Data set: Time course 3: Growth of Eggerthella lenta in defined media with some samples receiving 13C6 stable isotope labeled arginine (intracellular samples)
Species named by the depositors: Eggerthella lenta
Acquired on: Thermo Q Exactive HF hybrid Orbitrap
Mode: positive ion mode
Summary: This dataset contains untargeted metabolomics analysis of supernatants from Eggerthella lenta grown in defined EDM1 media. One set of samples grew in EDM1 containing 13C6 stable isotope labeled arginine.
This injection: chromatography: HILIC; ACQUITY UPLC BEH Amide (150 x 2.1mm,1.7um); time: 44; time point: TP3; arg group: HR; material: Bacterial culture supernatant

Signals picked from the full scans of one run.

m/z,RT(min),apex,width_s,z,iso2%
362.8025,1.06,1.9e5,3,-,-
202.1226,1.06,1.9e5,3,-,-
341.9239,1.06,1.8e5,3,-,-
163.9651,1.06,1.7e5,3,-,-
226.2167,1.06,1.7e5,4,-,-
252.0455,1.06,1.7e5,3,-,-
424.3634,1.06,1.6e5,3,-,-
288.2174,1.06,1.5e5,3,-,-
277.8605,1.06,1.5e5,4,-,-
176.1032,1.06,1.4e5,4,-,-
131.1180,1.06,1.2e5,3,-,-
281.1384,1.07,7.9e5,2,-,-
256.0064,1.07,7.8e5,2,-,-
291.8847,1.07,7.3e5,7,-,-
115.0681,1.07,7.2e5,2,-,-
91.0543,1.07,6.8e5,2,-,-
142.9913,1.07,5.7e5,45,-,-
112.9560,1.07,5.4e5,15,-,-
108.0578,1.07,5.2e5,2,-,-
135.0806,1.07,5.1e5,2,-,-
431.8243,1.07,4.9e5,7,-,-
199.1334,1.07,4.9e5,2,-,-
98.9693,1.07,4.5e5,8,-,-
114.0551,1.07,4.4e5,3,-,-
188.9789,1.07,4.3e5,45,-,-
96.9610,1.07,4.2e5,8,-,-
120.0656,1.07,4.0e5,10,-,-
182.9928,1.07,3.9e5,8,-,-
435.8202,1.07,3.3e5,7,-,-
107.0857,1.07,3.0e5,3,-,-
158.9725,1.07,3.0e5,13,-,-
105.0448,1.07,2.8e5,12,-,-
242.2121,1.07,2.8e5,2,-,-
432.8227,1.07,2.6e5,13,-,-
357.8239,1.07,2.6e5,3,-,-
390.7975,1.07,2.6e5,7,-,-
71.9710,1.07,2.6e5,7,-,-
224.2008,1.07,2.3e5,346,-,-
407.8248,1.07,2.2e5,4,-,-
266.1519,1.07,2.2e5,2,-,-
537.7274,1.07,2.2e5,4,-,-
71.9723,1.07,2.1e5,4,-,-
139.1120,1.07,2.0e5,3,-,-
114.9672,1.07,2.0e5,4,-,-
196.1804,1.07,2.0e5,4,-,-
651.6801,1.07,2.0e5,4,-,-
154.9670,1.07,1.9e5,4,-,-
160.9647,1.07,1.7e5,3,-,-
391.7963,1.07,1.7e5,4,-,-
309.8954,1.07,1.6e5,2,-,-
147.9522,1.07,1.5e5,3,-,-
164.1072,1.07,1.5e5,3,-,-
155.9744,1.07,1.5e5,4,-,-
74.0602,1.07,1.4e5,4,-,-
117.9596,1.07,1.4e5,3,-,-
214.1493,1.08,6.3e5,7,-,-
211.1695,1.08,5.7e5,2,-,-
105.0700,1.08,5.5e5,2,-,-
138.0915,1.08,4.1e5,4,-,-
125.9724,1.08,3.3e5,6,-,-
224.1284,1.08,2.8e5,5,-,-
314.0146,1.08,2.5e5,8,-,-
89.9400,1.08,2.5e5,8,-,-
113.0598,1.08,1.7e5,3,-,-
160.9696,1.08,1.6e5,3,-,-
197.1539,1.08,1.4e5,3,-,-
259.2384,1.09,6.1e5,3,-,-
180.1595,1.09,1.6e5,3,-,-
77.0372,1.09,1.4e5,4,-,-
274.2015,1.10,5.2e5,3,-,-
211.1332,1.10,4.9e5,2,-,-
656.4595,1.10,4.3e5,2,2,-
772.5422,1.10,3.9e5,2,2,-
246.1705,1.10,3.9e5,4,-,-
174.1128,1.10,3.6e5,2,-,-
692.9885,1.10,3.5e5,3,-,-
229.1440,1.10,3.5e5,2,-,-
227.1643,1.11,7.9e5,2,-,-
123.0806,1.11,7.6e5,2,-,-
117.0912,1.11,7.1e5,2,-,-
237.1696,1.11,6.9e5,3,-,-
426.3248,1.11,6.8e5,2,-,-
868.5931,1.11,6.8e5,1,-,-
846.5805,1.11,6.8e5,1,2,-
170.1176,1.11,6.5e5,4,-,-
95.0856,1.11,6.5e5,2,-,-
233.1670,1.11,6.3e5,2,-,-
97.0649,1.11,5.9e5,2,-,-
455.3458,1.11,5.3e5,3,-,-
419.3167,1.11,5.2e5,2,-,-
790.5891,1.11,5.1e5,2,-,-
111.9685,1.11,5.0e5,8,-,-
876.5905,1.11,4.7e5,1,-,-
111.0204,1.11,4.6e5,2,-,-
96.9720,1.11,4.1e5,11,-,-
268.2119,1.11,4.0e5,3,-,-
673.4605,1.11,3.8e5,2,-,-
224.0123,1.11,3.8e5,36,-,-
115.0755,1.11,3.6e5,2,-,-
120.0809,1.11,3.5e5,42,-,-
